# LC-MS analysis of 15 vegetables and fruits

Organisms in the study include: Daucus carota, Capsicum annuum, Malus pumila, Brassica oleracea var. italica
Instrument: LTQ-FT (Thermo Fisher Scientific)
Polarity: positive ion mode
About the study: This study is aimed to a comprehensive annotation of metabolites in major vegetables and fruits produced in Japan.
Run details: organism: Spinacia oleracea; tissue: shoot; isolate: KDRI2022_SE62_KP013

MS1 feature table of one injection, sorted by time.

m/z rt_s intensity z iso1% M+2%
1067.591 4851 7.7e4 1 60 -
659.364 4851 6.6e4 - - -
1011.627 4851 6.4e4 1 61 28
585.374 4851 6.2e4 1 35 -
534.294 4851 5.6e4 2 53 -
542.282 4851 5.1e4 2 57 -
791.453 4851 4.7e4 2 87 -
799.437 4851 3.9e4 2 95 -
279.232 4851 3.4e4 - - -
560.380 4851 2.7e4 - - -
1057.090 4851 2.6e4 - - -
747.086 4851 2.5e4 - - -
999.602 4851 2.4e4 - - -
576.375 4851 2.1e4 - - -
819.545 4851 2.0e4 - - -
604.368 4851 1.8e4 - - -
967.420 4851 1.8e4 - - -
981.592 4854 2.6e4 - - -
632.399 4854 2.0e4 - - -
805.568 4854 1.9e4 1 67 -
647.544 4854 1.6e4 - - -
751.772 4854 1.5e4 - - -
482.324 4857 2.7e4 - - -
1186.739 4860 1.9e4 - - -
677.372 4868 9.0e4 1 33 -
493.337 4868 7.1e4 - - -
637.378 4868 5.5e4 1 35 -
313.273 4868 5.5e4 1 20 -
343.266 4868 2.3e4 - - -
1139.666 4868 1.7e4 - - -
693.346 4871 1.3e5 1 36 14
467.276 4876 9.3e4 1 29 -
452.276 4879 1.5e4 - - -
546.321 4882 9.0e4 1 34 -
969.567 4886 1.6e4 1 51 -
523.243 4886 1.4e4 - - -
643.273 4890 3.0e4 1 46 -
785.303 4890 2.9e4 1 47 -
657.293 4899 8.6e4 1 42 -
641.301 4899 8.4e4 1 40 -
